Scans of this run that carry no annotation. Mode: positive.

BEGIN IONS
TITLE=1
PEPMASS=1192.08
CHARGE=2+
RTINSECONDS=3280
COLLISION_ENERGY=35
439.4122 36
615.3026 76
1765.8837 45
1822.9310 43
1851.4489 52
1885.4901 36
1889.6412 122
1906.9470 38
1908.2726 27
1916.0092 64
1934.8801 26
1936.6946 213
1943.2527 30
1948.2136 999
1949.1031 31
1950.3011 24
1953.5543 51
1954.5652 47
1955.4349 48
1956.1547 54
1956.7760 116
1959.0857 436
1964.5934 281
1967.0593 37
1975.7435 313
1978.2644 392
1981.3390 51
1983.7867 36
1985.3990 399
1986.5067 27
1987.6505 191
1991.4374 46
1992.2014 39
1992.9274 97
1994.1808 98
1994.9729 190
END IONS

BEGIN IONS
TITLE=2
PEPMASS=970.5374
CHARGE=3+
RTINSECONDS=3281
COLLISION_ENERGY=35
730.7186 298
898.7408 165
925.9859 123
931.4778 999
941.0466 412
1006.4311 147
1029.4501 332
1084.6558 226
1094.8313 123
1151.8713 152
1192.6010 113
1227.2161 107
1235.1561 460
1340.1920 471
1340.8878 138
1858.1926 135
1900.7042 120
1941.7853 385
1944.3080 120
1946.7084 722
1949.2751 321
1950.7511 119
1967.8475 284
1971.1722 318
1972.1361 105
1973.3326 230
1975.3518 291
1976.5807 134
1979.0382 533
1981.7346 137
1986.9254 417
1991.5775 213
1993.2156 768
1996.1301 147
1997.8162 165
1999.8436 164
END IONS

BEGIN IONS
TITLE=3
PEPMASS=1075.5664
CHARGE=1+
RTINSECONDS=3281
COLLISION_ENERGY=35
581.1560 256
786.1310 141
789.3051 231
813.8983 865
949.5048 860
966.6655 346
1019.0962 81
1024.1976 999
END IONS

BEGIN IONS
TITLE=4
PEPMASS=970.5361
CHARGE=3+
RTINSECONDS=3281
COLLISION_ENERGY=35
731.0175 145
851.5421 122
859.7911 281
898.3683 106
931.5039 539
932.1179 183
941.2071 530
1029.1768 104
1084.6980 112
1151.7946 146
1192.4650 129
1235.4028 275
1340.1672 492
1340.8230 320
1449.5952 104
1873.8344 202
1928.6122 247
1930.6185 229
1933.9471 381
1940.0831 120
1942.5792 192
1945.6481 270
1957.3552 120
1963.0219 127
1965.9266 137
1969.2836 144
1975.6062 207
1977.0167 174
1978.0862 284
1980.4884 999
1983.5129 186
1984.6213 261
1985.6244 167
1991.5364 814
1997.6687 501
1999.3488 427
END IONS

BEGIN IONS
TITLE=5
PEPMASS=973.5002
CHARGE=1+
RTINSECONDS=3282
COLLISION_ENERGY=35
389.2688 115
441.2350 121
453.2621 102
588.3362 145
629.1175 247
732.0598 206
738.8788 81
752.6292 135
763.7106 259
808.2448 121
815.1597 88
836.6104 127
871.5878 115
890.6141 84
901.4388 436
912.0336 108
936.5267 999
943.7163 363
END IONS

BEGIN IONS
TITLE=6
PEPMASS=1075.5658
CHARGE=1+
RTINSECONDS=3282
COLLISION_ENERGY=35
336.6971 633
650.5195 227
672.8426 300
769.7001 352
771.7086 361
790.0439 434
868.5192 190
936.8839 976
954.0256 595
1025.7920 999
1048.6731 196
1065.7699 860
1069.0762 607
END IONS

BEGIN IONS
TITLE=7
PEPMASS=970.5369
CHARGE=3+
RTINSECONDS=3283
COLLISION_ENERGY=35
576.3671 155
859.6476 513
898.7525 147
908.6470 143
931.6356 999
941.2410 313
1029.4974 346
1054.1993 221
1084.6437 298
1151.8837 241
1192.5305 190
1227.1525 160
1235.1870 383
1340.1449 869
1340.9663 232
1449.4091 162
1815.4991 143
1843.1971 180
1872.5109 578
1896.7601 169
1926.4235 146
1936.2483 216
1945.0334 556
1949.6539 203
1950.3312 304
1954.4382 288
1958.9935 141
1964.6464 205
1965.6477 398
1977.9247 449
1980.6722 134
1984.3605 148
1988.0424 157
1991.5970 392
1992.5178 251
1997.4703 436
END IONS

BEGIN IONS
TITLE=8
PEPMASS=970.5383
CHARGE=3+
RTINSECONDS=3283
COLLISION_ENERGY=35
730.7422 121
823.7448 132
849.7631 172
859.6000 356
882.7106 135
894.0334 161
931.5986 713
941.1882 665
997.7009 115
1006.6602 110
1029.4419 299
1030.4342 134
1084.8391 226
1094.7070 170
1192.4150 203
1235.3416 647
1340.4142 999
1449.6305 180
1758.7970 140
1916.0931 261
1919.9874 131
1923.1140 114
1939.9784 329
1943.0404 175
1950.4221 151
1956.2454 499
1958.6573 370
1959.6755 218
1971.0247 477
1978.0432 541
1980.1974 240
1992.4500 419
1993.9088 222
1997.5089 166
1998.1642 435
1999.0251 389
END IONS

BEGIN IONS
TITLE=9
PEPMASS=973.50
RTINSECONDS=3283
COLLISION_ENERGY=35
576.4166 999
581.3038 383
629.3043 212
713.6071 149
821.2759 335
827.0712 133
879.5029 64
938.3340 643
END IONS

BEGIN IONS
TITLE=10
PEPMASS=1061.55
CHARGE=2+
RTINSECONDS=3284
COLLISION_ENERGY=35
1204.6746 54
1826.9928 49
1844.3014 116
1870.4845 43
1871.4237 46
1888.9181 45
1902.2504 178
1906.4637 93
1908.4740 235
1913.3733 73
1920.6359 739
1933.2919 203
1938.1906 662
1939.1134 156
1946.3055 376
1947.5240 117
1953.8527 361
1955.8650 48
1958.9581 45
1961.6322 190
1964.2037 139
1971.3925 999
1973.4901 267
1978.2809 178
1982.0787 274
1983.7938 45
1985.2301 111
1986.3497 44
1987.0349 979
1989.9459 47
1993.1892 75
1994.5989 454
1995.9622 95
1997.6736 468
1998.5138 378
1999.4094 143
END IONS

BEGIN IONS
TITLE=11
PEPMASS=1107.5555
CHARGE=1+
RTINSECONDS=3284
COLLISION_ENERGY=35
501.2061 448
780.4976 999
784.8984 316
839.4862 786
854.3436 410
855.0726 696
860.5205 276
863.9576 97
957.5647 387
1044.6838 249
1089.5310 179
END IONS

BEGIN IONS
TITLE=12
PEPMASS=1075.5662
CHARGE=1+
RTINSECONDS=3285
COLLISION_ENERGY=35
333.4025 237
441.7380 582
887.9956 999
949.6819 329
984.6666 588
END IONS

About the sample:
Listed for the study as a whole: food metagenome, blank sample
MS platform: LTQ-FT (Thermo Fisher Scientific)
Run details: organism: food metagenome; food: Pork hum
Study: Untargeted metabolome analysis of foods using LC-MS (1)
